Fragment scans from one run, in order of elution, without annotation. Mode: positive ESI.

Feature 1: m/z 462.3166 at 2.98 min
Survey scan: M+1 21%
(73.047, 25)
(104.106, 25)
(105.972, 25)
(193.150, 25)
(208.174, 25)
(290.052, 21)
(296.683, 21)
(298.220, 21)
(301.903, 25)
(308.197, 25)
(311.303, 21)
(313.168, 21)
(314.775, 21)
(319.095, 21)
(322.206, 21)
(322.781, 21)
(323.671, 21)
(324.252, 21)
(328.666, 21)
(329.186, 21)
(330.958, 21)
(331.285, 21)
(341.025, 100)
(355.088, 25)
(410.945, 25)
(417.291, 50)
(427.013, 25)
(429.101, 25)

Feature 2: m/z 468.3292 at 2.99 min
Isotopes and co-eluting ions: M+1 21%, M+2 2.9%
(44.050, 3)
(86.099, 6)
(104.111, 68)
(184.079, 100)
(258.123, 3)
(285.254, 4)
(327.299, 4)
(450.317, 9)

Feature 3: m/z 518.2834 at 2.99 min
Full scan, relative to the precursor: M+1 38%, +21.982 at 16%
(44.053, 2)
(62.058, 2)
(80.030, 2)
(102.117, 2)
(107.076, 2)
(124.015, 2)
(125.099, 2)
(151.162, 2)
(159.066, 4)
(161.063, 2)
(161.986, 2)
(184.081, 4)
(216.072, 2)
(241.036, 2)
(265.254, 4)
(286.992, 2)
(307.092, 2)
(308.305, 6)
(321.291, 2)
(339.301, 100)
(370.189, 2)
(373.653, 2)
(410.247, 4)
(419.283, 4)
(429.141, 2)
(457.227, 11)
(475.239, 8)
(518.279, 6)

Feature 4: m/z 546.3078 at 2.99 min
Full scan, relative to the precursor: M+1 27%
(86.103, 10)
(102.895, 10)
(104.114, 31)
(116.141, 10)
(178.950, 10)
(182.092, 10)
(184.028, 10)
(184.976, 21)
(240.879, 10)
(247.825, 10)
(262.059, 84)
(270.143, 10)
(278.851, 10)
(282.982, 10)
(285.261, 10)
(331.658, 10)
(338.041, 10)
(346.698, 10)
(349.304, 10)
(357.143, 21)
(393.309, 10)
(398.830, 9)
(398.968, 9)
(475.236, 10)
(494.389, 10)
(511.693, 10)
(528.319, 21)
(546.301, 100)

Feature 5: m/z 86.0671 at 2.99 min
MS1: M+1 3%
(41.041, 86)
(43.041, 86)
(46.943, 86)
(47.047, 86)
(51.931, 86)
(56.048, 86)
(57.026, 86)
(59.918, 100)
(61.967, 86)
(64.920, 86)
(68.051, 86)
(71.001, 86)
(71.915, 86)
(73.070, 86)
(75.912, 86)
(77.983, 86)
(80.891, 86)
(82.991, 86)
(84.033, 86)
(86.070, 100)

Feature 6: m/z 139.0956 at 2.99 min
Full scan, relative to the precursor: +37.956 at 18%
(42.035, 17)
(42.941, 17)
(44.987, 17)
(53.931, 17)
(54.910, 17)
(57.043, 17)
(58.070, 17)
(61.027, 17)
(62.063, 17)
(63.042, 17)
(64.038, 17)
(65.001, 17)
(66.034, 40)
(67.028, 17)
(67.959, 17)
(68.965, 17)
(69.915, 17)
(70.935, 17)
(74.925, 17)
(77.041, 17)
(82.071, 40)
(93.047, 100)
(110.063, 20)
(121.044, 60)
(122.064, 20)
(123.098, 20)
(127.943, 20)
(136.028, 20)

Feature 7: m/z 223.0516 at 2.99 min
(43.056, 25)
(45.035, 25)
(54.985, 25)
(59.038, 25)
(67.985, 50)
(82.063, 25)
(85.041, 25)
(88.026, 25)
(89.990, 25)
(103.061, 25)
(110.073, 50)
(111.112, 25)
(120.081, 25)
(121.009, 25)
(122.065, 50)
(127.061, 25)
(142.947, 25)
(143.132, 25)
(149.026, 100)
(152.168, 21)
(156.918, 21)
(158.089, 25)
(158.878, 21)
(159.096, 25)
(164.093, 25)
(191.008, 50)
(193.043, 25)
(199.060, 25)

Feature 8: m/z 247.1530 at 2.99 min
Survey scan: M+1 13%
(43.020, 3)
(44.049, 3)
(48.035, 3)
(49.000, 3)
(56.030, 3)
(60.082, 52)
(74.006, 3)
(82.035, 3)
(82.911, 3)
(83.039, 3)
(85.013, 6)
(87.010, 3)
(98.062, 3)
(115.059, 3)
(118.068, 31)
(136.067, 13)
(142.071, 6)
(143.083, 3)
(144.087, 22)
(146.066, 100)
(148.060, 3)
(157.043, 3)
(158.084, 3)
(162.158, 3)
(170.066, 13)
(171.222, 3)
(188.078, 34)
(228.210, 3)

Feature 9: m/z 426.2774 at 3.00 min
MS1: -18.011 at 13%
(44.052, 28)
(48.065, 7)
(57.957, 7)
(62.065, 7)
(95.088, 7)
(95.964, 7)
(100.063, 7)
(126.966, 7)
(144.107, 7)
(188.084, 7)
(208.137, 7)
(210.830, 7)
(211.208, 14)
(216.045, 7)
(222.197, 7)
(229.013, 7)
(230.933, 7)
(237.807, 7)
(254.251, 14)
(257.734, 7)
(271.084, 6)
(272.019, 6)
(285.252, 100)
(292.741, 7)
(356.663, 7)
(373.968, 7)
(394.004, 7)
(395.249, 7)

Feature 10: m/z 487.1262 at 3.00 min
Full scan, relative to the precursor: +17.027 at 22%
(74.027, 25)
(99.053, 25)
(119.019, 25)
(123.067, 25)
(143.083, 25)
(151.055, 100)
(155.033, 50)
(183.023, 25)
(185.047, 100)
(189.020, 50)
(193.991, 25)
(199.110, 25)
(208.079, 25)
(213.020, 75)
(228.055, 50)
(243.811, 25)
(258.071, 50)
(264.749, 25)
(277.145, 25)
(285.252, 50)
(311.070, 75)
(317.982, 25)
(339.068, 75)
(345.158, 25)
(361.101, 25)
(363.436, 25)
(370.049, 25)
(384.105, 75)

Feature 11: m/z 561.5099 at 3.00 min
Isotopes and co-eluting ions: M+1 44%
(50.952, 4)
(55.059, 4)
(60.961, 4)
(67.058, 8)
(69.074, 4)
(70.030, 4)
(81.073, 4)
(83.095, 4)
(93.076, 8)
(95.089, 8)
(97.102, 8)
(107.086, 4)
(111.085, 4)
(113.070, 4)
(118.060, 8)
(121.109, 12)
(123.095, 4)
(131.946, 4)
(135.126, 4)
(136.067, 4)
(153.135, 4)
(163.155, 4)
(185.045, 4)
(207.062, 4)
(219.218, 4)
(237.231, 8)
(367.070, 8)
(561.509, 100)

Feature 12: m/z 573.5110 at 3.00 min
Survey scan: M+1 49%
(67.058, 4)
(69.059, 4)
(72.882, 4)
(81.070, 8)
(83.092, 4)
(95.086, 8)
(107.090, 4)
(109.105, 8)
(121.107, 4)
(122.133, 4)
(123.123, 8)
(127.116, 4)
(129.041, 4)
(133.105, 8)
(135.131, 4)
(137.135, 8)
(149.134, 4)
(151.057, 4)
(165.076, 4)
(203.152, 4)
(216.877, 4)
(219.209, 4)
(229.166, 4)
(237.226, 8)
(266.104, 8)
(313.290, 8)
(561.509, 11)
(573.511, 100)

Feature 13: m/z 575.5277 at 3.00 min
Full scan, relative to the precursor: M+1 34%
(67.055, 2)
(69.070, 4)
(71.088, 1)
(79.056, 1)
(81.072, 4)
(83.085, 4)
(85.104, 1)
(93.073, 1)
(95.088, 6)
(97.106, 3)
(99.081, 1)
(109.105, 3)
(111.119, 2)
(113.100, 1)
(121.104, 5)
(123.120, 2)
(135.121, 4)
(137.141, 1)
(149.139, 2)
(163.153, 1)
(165.169, 2)
(219.222, 2)
(237.229, 4)
(247.248, 2)
(265.266, 6)
(319.276, 1)
(573.511, 2)
(575.529, 100)

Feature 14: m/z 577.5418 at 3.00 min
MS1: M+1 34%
(55.056, 1)
(57.070, 2)
(67.053, 1)
(69.070, 2)
(71.088, 3)
(81.073, 6)
(83.086, 4)
(85.103, 2)
(95.086, 6)
(97.107, 3)
(109.102, 3)
(111.119, 2)
(113.137, 1)
(121.106, 2)
(123.120, 2)
(135.126, 2)
(137.138, 1)
(149.134, 1)
(165.169, 1)
(179.187, 1)
(219.218, 1)
(237.229, 4)
(239.242, 3)
(247.255, 1)
(265.263, 5)
(267.277, 1)
(575.529, 28)
(577.543, 100)

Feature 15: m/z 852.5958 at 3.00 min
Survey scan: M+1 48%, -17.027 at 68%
(83.085, 2)
(95.086, 2)
(237.239, 2)
(239.248, 2)
(339.298, 4)
(547.514, 2)
(574.477, 2)
(575.529, 100)
(577.543, 60)
(592.527, 2)
(653.582, 2)
(666.599, 2)
(667.564, 2)
(817.583, 2)

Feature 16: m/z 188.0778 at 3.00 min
(43.928, 100)
(76.936, 50)
(78.989, 50)
(84.091, 50)
(111.048, 50)
(112.064, 50)
(115.053, 50)
(117.068, 50)
(118.065, 100)
(121.880, 43)
(124.115, 43)
(127.065, 43)
(127.924, 43)
(129.851, 43)
(130.058, 43)
(130.971, 43)
(133.032, 43)
(134.050, 43)
(135.146, 43)
(137.847, 43)
(143.086, 50)
(146.066, 100)
(157.948, 50)
(170.073, 50)
(171.062, 50)
(171.841, 50)
(177.206, 50)
(178.036, 50)

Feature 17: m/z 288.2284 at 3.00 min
(60.083, 4)
(85.032, 100)
(127.118, 4)
(144.105, 4)

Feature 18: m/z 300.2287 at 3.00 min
(46.901, 20)
(56.079, 20)
(60.079, 20)
(77.069, 20)
(85.029, 100)
(92.037, 20)
(95.051, 20)
(111.124, 20)
(113.958, 20)
(136.065, 20)
(144.107, 20)
(153.078, 20)
(171.139, 17)
(173.897, 17)
(177.811, 17)
(179.061, 17)
(183.889, 17)
(184.085, 17)
(187.106, 17)
(187.970, 20)
(190.003, 17)
(192.822, 17)
(196.020, 17)
(205.984, 80)
(232.999, 20)
(247.248, 20)
(256.103, 20)
(288.229, 20)

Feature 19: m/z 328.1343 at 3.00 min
(61.014, 33)
(75.028, 33)
(98.990, 33)
(114.059, 67)
(120.084, 67)
(127.091, 33)
(132.085, 100)
(133.119, 33)
(141.024, 33)
(145.030, 33)
(148.092, 33)
(149.068, 33)
(151.041, 33)
(154.053, 33)
(162.099, 33)
(163.011, 33)
(166.052, 33)
(180.799, 33)
(184.140, 33)
(188.090, 33)
(198.094, 33)
(205.224, 33)
(209.098, 33)
(212.003, 33)
(229.213, 33)
(234.096, 33)
(246.116, 67)
(254.153, 67)

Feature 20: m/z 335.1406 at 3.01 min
(61.013, 33)
(84.052, 33)
(87.098, 33)
(96.902, 33)
(98.061, 67)
(104.059, 67)
(109.021, 33)
(113.063, 33)
(144.070, 100)
(146.071, 33)
(157.075, 33)
(162.085, 33)
(173.932, 33)
(174.045, 33)
(177.060, 33)
(183.896, 33)
(220.879, 29)
(221.048, 29)
(223.933, 29)
(225.000, 29)
(225.768, 29)
(228.120, 33)
(237.774, 33)
(250.020, 33)
(302.967, 33)
(307.046, 33)
(319.924, 33)
(320.151, 33)

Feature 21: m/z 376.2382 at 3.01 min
(43.913, 33)
(57.052, 29)
(60.972, 29)
(70.062, 67)
(86.101, 33)
(98.958, 33)
(99.095, 33)
(120.092, 33)
(175.044, 33)
(183.159, 33)
(205.986, 100)
(225.004, 33)
(229.170, 33)
(232.184, 33)
(233.157, 33)
(245.133, 33)
(250.941, 33)
(256.043, 29)
(257.081, 33)
(261.064, 33)
(279.172, 33)
(305.018, 33)
(316.245, 33)
(317.028, 67)
(331.019, 33)
(344.788, 33)
(358.994, 33)
(362.876, 33)

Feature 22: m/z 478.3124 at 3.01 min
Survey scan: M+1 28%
(44.051, 80)
(62.063, 20)
(121.103, 40)
(169.172, 20)
(186.133, 20)
(219.134, 20)
(221.272, 20)
(230.961, 20)
(252.790, 20)
(256.112, 20)
(263.253, 20)
(278.846, 20)
(281.045, 20)
(291.761, 20)
(306.293, 20)
(317.033, 20)
(324.979, 20)
(337.290, 100)
(341.282, 17)
(343.117, 17)
(345.780, 17)
(347.727, 17)
(348.039, 17)
(348.705, 17)
(366.841, 20)
(404.156, 20)
(435.271, 20)
(460.291, 20)

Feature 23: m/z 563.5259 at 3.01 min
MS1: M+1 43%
(57.070, 10)
(67.058, 5)
(69.094, 5)
(71.086, 5)
(81.069, 5)
(83.082, 10)
(85.105, 10)
(92.078, 5)
(94.890, 5)
(95.089, 5)
(109.105, 10)
(111.115, 5)
(121.106, 15)
(123.115, 10)
(132.003, 5)
(136.945, 5)
(139.022, 5)
(153.128, 5)
(162.962, 5)
(163.138, 5)
(225.241, 5)
(239.244, 5)
(253.262, 5)
(253.953, 5)
(265.261, 15)
(337.285, 10)
(402.386, 10)
(563.525, 100)

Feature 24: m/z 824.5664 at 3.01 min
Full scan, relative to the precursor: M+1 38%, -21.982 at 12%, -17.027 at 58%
(401.009, 3)
(416.995, 3)
(545.812, 3)
(547.497, 100)
(549.515, 3)
(551.780, 3)
(563.525, 11)
(625.531, 7)
(639.563, 7)

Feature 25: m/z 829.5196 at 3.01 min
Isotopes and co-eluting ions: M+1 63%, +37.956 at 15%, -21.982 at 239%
(68.005, 8)
(169.030, 8)
(173.895, 8)
(184.081, 8)
(203.053, 8)
(283.037, 23)
(308.000, 8)
(323.276, 8)
(341.318, 8)
(388.148, 8)
(411.147, 8)
(513.615, 8)
(519.980, 8)
(525.229, 8)
(547.491, 100)
(549.505, 16)
(550.517, 23)
(551.503, 23)
(552.530, 16)
(557.490, 8)
(558.051, 8)
(569.221, 8)
(569.456, 8)
(608.336, 8)
(621.499, 8)
(625.538, 8)
(639.567, 16)
(729.835, 16)

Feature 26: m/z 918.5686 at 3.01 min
(79.111, 25)
(110.107, 25)
(170.871, 25)
(236.915, 25)
(238.827, 25)
(252.303, 25)
(263.992, 25)
(298.167, 25)
(310.674, 25)
(311.271, 50)
(313.278, 25)
(323.939, 25)
(342.279, 25)
(369.278, 25)
(436.280, 25)
(457.149, 25)
(479.341, 25)
(494.374, 25)
(528.268, 25)
(534.293, 25)
(552.523, 25)
(589.722, 25)
(593.280, 25)
(603.721, 25)
(641.548, 50)
(829.529, 100)
(829.715, 50)
(918.560, 75)

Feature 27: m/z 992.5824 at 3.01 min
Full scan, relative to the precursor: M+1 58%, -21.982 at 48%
(55.956, 100)
(93.925, 100)
(126.861, 100)
(134.963, 100)
(180.146, 100)
(200.074, 100)
(213.792, 100)
(214.808, 100)
(243.964, 100)
(277.215, 100)
(318.027, 100)
(355.003, 100)
(356.779, 100)
(358.100, 100)
(364.986, 100)
(385.285, 100)
(387.315, 100)
(387.816, 100)
(401.406, 100)
(407.034, 100)
(417.119, 100)
(473.895, 100)
(491.450, 100)
(497.259, 100)
(508.285, 100)
(509.667, 100)
(510.318, 100)
(608.302, 100)

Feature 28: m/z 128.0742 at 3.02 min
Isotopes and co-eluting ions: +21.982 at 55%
(41.042, 29)
(43.054, 29)
(43.920, 29)
(44.053, 33)
(44.918, 33)
(46.069, 33)
(50.981, 29)
(52.911, 29)
(54.033, 29)
(55.055, 33)
(68.067, 29)
(68.964, 29)
(70.067, 100)
(70.953, 29)
(72.927, 29)
(77.035, 29)
(78.056, 29)
(81.031, 33)
(81.896, 29)
(82.078, 29)
(83.085, 67)
(86.060, 33)
(89.062, 29)
(90.011, 29)
(95.122, 33)
(100.078, 33)
(101.037, 29)
(101.918, 29)

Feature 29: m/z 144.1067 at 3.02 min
(41.042, 10)
(43.016, 12)
(44.051, 24)
(45.035, 36)
(46.923, 10)
(47.052, 10)
(51.922, 10)
(55.059, 48)
(56.049, 10)
(57.034, 10)
(58.065, 10)
(58.977, 12)
(61.044, 10)
(64.002, 10)
(65.038, 10)
(69.070, 24)
(70.068, 100)
(71.051, 12)
(72.081, 59)
(93.899, 12)
(98.065, 24)
(99.098, 10)
(101.102, 10)
(102.968, 12)
(103.119, 10)
(127.046, 12)
(128.053, 12)
(134.982, 12)

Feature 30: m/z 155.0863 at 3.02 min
(40.018, 4)
(41.024, 4)
(43.018, 4)
(43.929, 4)
(50.044, 4)
(55.055, 9)
(57.070, 4)
(58.048, 4)
(65.041, 4)
(67.030, 17)
(68.060, 4)
(69.060, 9)
(70.067, 81)
(71.061, 9)
(71.901, 4)
(82.068, 95)
(83.073, 9)
(84.077, 4)
(99.060, 4)
(100.077, 60)
(102.944, 4)
(109.079, 100)
(110.052, 4)
(112.064, 4)
(113.048, 4)
(120.010, 4)
(128.073, 17)
(138.051, 4)

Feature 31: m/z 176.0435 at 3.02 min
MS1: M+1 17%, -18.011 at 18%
(41.038, 6)
(42.960, 6)
(44.050, 12)
(45.026, 6)
(46.997, 6)
(56.050, 6)
(57.033, 6)
(57.990, 6)
(58.995, 64)
(61.011, 6)
(68.053, 6)
(70.064, 6)
(72.047, 18)
(74.930, 30)
(76.930, 12)
(81.060, 6)
(82.067, 12)
(84.047, 100)
(85.015, 18)
(86.008, 30)
(86.994, 18)
(97.058, 6)
(100.081, 12)
(102.019, 6)
(103.041, 6)
(112.022, 30)
(130.068, 18)
(158.086, 12)

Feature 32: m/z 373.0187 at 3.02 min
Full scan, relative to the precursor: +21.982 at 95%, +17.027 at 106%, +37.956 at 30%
(45.073, 16)
(83.877, 16)
(84.047, 16)
(124.014, 16)
(131.057, 16)
(133.027, 16)
(136.067, 100)
(137.066, 49)
(143.065, 16)
(167.842, 16)
(187.974, 16)
(191.021, 16)
(197.983, 33)
(205.986, 66)
(217.162, 16)
(223.998, 16)
(253.099, 16)
(258.283, 16)
(262.066, 16)
(269.081, 16)
(274.077, 14)
(277.285, 14)
(279.873, 14)
(297.243, 16)
(313.985, 16)
(331.014, 33)
(333.925, 16)
(362.052, 16)

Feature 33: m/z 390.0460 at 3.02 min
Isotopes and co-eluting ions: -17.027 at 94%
(58.087, 3)
(69.993, 3)
(88.965, 3)
(90.877, 3)
(112.892, 3)
(114.092, 3)
(136.065, 18)
(137.069, 3)
(144.094, 3)
(150.022, 3)
(169.085, 3)
(179.031, 3)
(187.976, 3)
(188.094, 3)
(198.141, 3)
(205.986, 49)
(213.958, 3)
(217.127, 3)
(223.996, 8)
(233.243, 3)
(243.096, 3)
(268.717, 3)
(270.210, 3)
(283.193, 3)
(284.111, 3)
(331.004, 100)
(349.007, 5)
(373.020, 22)

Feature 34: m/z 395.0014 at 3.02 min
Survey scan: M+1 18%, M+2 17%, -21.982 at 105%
(72.089, 25)
(73.089, 25)
(86.933, 25)
(126.939, 25)
(167.093, 50)
(180.947, 25)
(205.982, 75)
(207.996, 25)
(218.201, 25)
(225.072, 25)
(261.964, 21)
(264.088, 21)
(265.905, 21)
(267.130, 21)
(268.054, 21)
(270.328, 21)
(317.165, 25)
(331.009, 75)
(335.010, 25)
(335.954, 50)
(347.408, 25)
(348.808, 25)
(358.973, 25)
(359.143, 25)
(370.181, 25)
(373.020, 25)
(376.983, 100)
(386.072, 25)

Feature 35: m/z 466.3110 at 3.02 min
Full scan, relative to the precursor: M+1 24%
(44.054, 8)
(70.054, 8)
(71.077, 8)
(86.098, 16)
(97.121, 8)
(98.884, 8)
(104.111, 32)
(122.062, 8)
(125.013, 8)
(141.919, 8)
(179.086, 8)
(180.065, 8)
(184.077, 100)
(185.080, 8)
(189.883, 8)
(202.829, 8)
(205.992, 8)
(223.143, 8)
(239.076, 8)
(251.246, 8)
(258.118, 8)
(294.287, 16)
(296.023, 8)
(321.067, 8)
(325.299, 24)
(343.034, 16)
(448.301, 24)
(466.314, 16)

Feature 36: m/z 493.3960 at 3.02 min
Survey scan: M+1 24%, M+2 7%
(86.096, 6)
(136.067, 8)
(184.079, 100)
(185.087, 6)
(206.127, 4)
(352.339, 4)
(375.797, 4)
(432.189, 4)
(450.231, 4)

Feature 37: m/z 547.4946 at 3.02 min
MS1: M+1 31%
(47.916, 1)
(55.056, 4)
(67.055, 4)
(69.069, 6)
(71.054, 3)
(81.072, 6)
(83.086, 7)
(85.104, 3)
(95.090, 7)
(97.105, 7)
(109.105, 6)
(111.124, 4)
(121.108, 7)
(123.126, 4)
(125.135, 3)
(135.121, 9)
(137.135, 3)
(149.137, 4)
(165.169, 3)
(184.083, 6)
(191.190, 6)
(209.197, 4)
(219.222, 3)
(237.226, 7)
(247.250, 3)
(265.268, 7)
(506.917, 3)
(547.497, 100)

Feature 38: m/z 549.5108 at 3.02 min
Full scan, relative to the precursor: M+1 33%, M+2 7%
(55.055, 1)
(57.071, 3)
(67.056, 3)
(69.073, 3)
(71.086, 3)
(79.057, 1)
(81.073, 7)
(83.089, 11)
(85.104, 3)
(93.076, 1)
(95.086, 8)
(97.100, 5)
(99.115, 1)
(107.089, 1)
(109.107, 4)
(111.121, 2)
(121.104, 6)
(123.120, 3)
(135.118, 3)
(137.135, 3)
(149.134, 2)
(211.208, 3)
(219.222, 2)
(237.231, 5)
(239.250, 4)
(265.273, 2)
(547.497, 6)
(549.505, 100)

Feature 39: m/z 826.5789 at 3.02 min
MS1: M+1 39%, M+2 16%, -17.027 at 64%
(549.512, 100)
(627.565, 3)
(641.577, 3)
(739.480, 6)

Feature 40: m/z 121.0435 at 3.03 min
(41.041, 100)
(43.058, 43)
(46.973, 43)
(51.897, 43)
(52.040, 43)
(54.995, 43)
(56.920, 43)
(59.059, 50)
(60.054, 43)
(65.041, 100)
(66.037, 100)
(68.958, 43)
(69.904, 43)
(71.928, 43)
(73.977, 43)
(75.085, 43)
(75.881, 43)
(76.892, 43)
(77.043, 43)
(78.891, 43)
(79.089, 43)
(81.045, 50)
(86.120, 43)
(86.945, 43)
(88.998, 43)
(93.051, 100)
(94.020, 50)
(105.055, 50)

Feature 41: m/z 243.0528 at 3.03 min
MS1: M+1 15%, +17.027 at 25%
(54.037, 25)
(76.043, 50)
(81.044, 25)
(82.030, 25)
(83.035, 25)
(85.039, 25)
(88.086, 25)
(93.043, 25)
(95.062, 50)
(95.930, 25)
(98.983, 50)
(100.979, 50)
(102.973, 25)
(109.101, 25)
(113.034, 25)
(123.061, 75)
(132.938, 25)
(144.948, 25)
(151.053, 100)
(152.060, 25)
(167.915, 25)
(175.059, 25)
(180.095, 25)
(184.102, 25)
(189.772, 25)
(214.141, 25)
(216.070, 25)
(240.894, 25)

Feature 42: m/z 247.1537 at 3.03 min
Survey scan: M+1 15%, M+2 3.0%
(60.082, 28)
(91.056, 2)
(117.070, 3)
(118.069, 38)
(136.065, 15)
(142.070, 4)
(143.080, 3)
(144.087, 29)
(146.066, 100)
(160.080, 2)
(170.066, 8)
(188.074, 36)

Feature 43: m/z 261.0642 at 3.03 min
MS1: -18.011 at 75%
(55.020, 19)
(81.031, 19)
(88.119, 19)
(98.007, 37)
(98.983, 37)
(99.977, 19)
(109.035, 19)
(109.895, 19)
(112.025, 37)
(114.044, 19)
(124.040, 19)
(130.031, 37)
(135.053, 19)
(140.018, 56)
(141.065, 19)
(152.038, 37)
(158.034, 100)
(163.063, 19)
(166.962, 19)
(175.149, 16)
(179.959, 19)
(188.076, 19)
(197.047, 19)
(205.980, 19)
(212.046, 19)
(215.059, 37)
(227.062, 19)
(253.721, 19)

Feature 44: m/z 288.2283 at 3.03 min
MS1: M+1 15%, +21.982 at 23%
(60.084, 5)
(85.029, 100)
(127.113, 3)
(144.109, 3)
(229.155, 3)
(288.224, 3)

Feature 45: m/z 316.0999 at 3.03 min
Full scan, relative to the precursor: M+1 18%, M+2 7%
(46.063, 33)
(81.034, 33)
(85.034, 100)
(86.099, 67)
(99.059, 33)
(99.981, 33)
(102.937, 33)
(144.110, 33)
(147.095, 33)
(158.080, 33)
(158.949, 33)
(159.084, 33)
(162.950, 33)
(165.009, 33)
(180.040, 33)
(185.145, 33)
(192.906, 67)
(205.962, 33)
(207.024, 33)
(209.260, 33)
(210.806, 33)
(224.179, 33)
(229.151, 33)
(231.008, 33)
(233.915, 33)
(241.104, 33)
(256.106, 67)
(280.261, 67)

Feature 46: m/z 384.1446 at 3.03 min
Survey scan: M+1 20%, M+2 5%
(85.034, 28)
(103.055, 14)
(117.076, 28)
(121.108, 14)
(173.064, 100)
(180.089, 14)
(191.081, 41)
(214.061, 14)
(233.106, 14)
(239.274, 14)
(245.270, 12)
(247.211, 12)
(248.082, 12)
(248.833, 14)
(249.037, 12)
(270.857, 12)
(277.742, 12)
(279.097, 14)
(281.153, 14)
(283.907, 14)
(301.877, 28)
(313.136, 14)
(316.098, 14)
(351.741, 14)
(365.940, 14)
(366.139, 14)
(367.679, 14)
(368.774, 14)

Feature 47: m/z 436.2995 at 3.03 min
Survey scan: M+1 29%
(42.052, 100)
(52.065, 100)
(120.084, 100)
(127.153, 100)
(144.850, 100)
(171.185, 100)
(208.172, 100)
(214.020, 100)
(244.120, 100)
(282.278, 100)
(286.230, 86)
(287.004, 86)
(288.276, 86)
(288.701, 86)
(289.327, 86)
(290.133, 100)
(293.088, 100)
(299.100, 100)
(300.111, 100)
(302.923, 100)
(305.209, 100)
(308.256, 100)
(309.978, 100)
(313.278, 86)
(333.086, 100)
(352.817, 100)
(374.814, 100)
(384.138, 100)

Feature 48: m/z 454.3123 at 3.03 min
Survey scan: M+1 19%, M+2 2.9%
(44.051, 53)
(62.061, 14)
(95.086, 3)
(142.036, 2)
(155.014, 5)
(216.074, 2)
(239.248, 3)
(282.285, 4)
(312.279, 2)
(313.286, 100)
(393.268, 2)

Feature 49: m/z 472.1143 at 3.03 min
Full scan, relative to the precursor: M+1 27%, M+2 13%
(44.041, 7)
(45.061, 7)
(49.948, 7)
(62.063, 7)
(99.881, 7)
(109.068, 7)
(139.965, 7)
(142.034, 7)
(151.053, 7)
(155.030, 13)
(168.017, 7)
(170.040, 7)
(177.837, 7)
(183.038, 13)
(213.022, 7)
(228.053, 7)
(239.259, 7)
(245.068, 13)
(245.281, 7)
(258.066, 7)
(258.963, 7)
(282.297, 7)
(296.110, 7)
(299.824, 13)
(312.274, 7)
(313.283, 100)
(314.112, 7)
(324.065, 7)

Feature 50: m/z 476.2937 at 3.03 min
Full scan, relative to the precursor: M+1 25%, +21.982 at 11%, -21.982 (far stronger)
(57.071, 7)
(89.063, 7)
(113.027, 7)
(127.959, 7)
(136.065, 7)
(146.003, 7)
(154.088, 7)
(184.076, 7)
(194.855, 7)
(238.855, 7)
(250.821, 7)
(269.247, 7)
(279.287, 7)
(309.936, 7)
(313.300, 14)
(340.921, 6)
(341.318, 6)
(342.214, 6)
(346.253, 7)
(346.698, 6)
(387.799, 14)
(395.995, 7)
(415.238, 28)
(432.230, 14)
(433.256, 100)
(452.174, 7)
(469.546, 7)
(476.291, 21)

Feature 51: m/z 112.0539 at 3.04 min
(40.018, 20)
(42.036, 20)
(45.024, 9)
(49.926, 9)
(52.023, 10)
(55.043, 9)
(63.913, 9)
(65.946, 9)
(67.031, 51)
(68.016, 40)
(69.047, 51)
(71.091, 9)
(73.020, 9)
(74.891, 9)
(81.041, 10)
(82.050, 9)
(83.055, 20)
(84.075, 9)
(84.911, 9)
(87.888, 9)
(91.885, 9)
(92.106, 9)
(94.045, 40)
(95.027, 100)
(95.858, 9)
(96.115, 9)
(100.049, 9)
(112.052, 20)

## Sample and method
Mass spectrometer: ABI Sciex 6600 TripleTOF
Preparation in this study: Cells extracted with acetonitrile:methanol:water 2:2:1 with labeled internal standards, homogenized, sonicated, dried, reconstituted in 50% acetonitrile; HILIC (BEH Amide) UPLC with TripleTOF 6600 IDA, positive mode.
Run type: pooled QC
Run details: chromatography: Reversed phase; ACQUITY UPLC BEH Amide (100 x 2.1mm,1.7um); sample source: MCF-7 cell; treatment: quality control; material: Breast cancer cells
Dataset: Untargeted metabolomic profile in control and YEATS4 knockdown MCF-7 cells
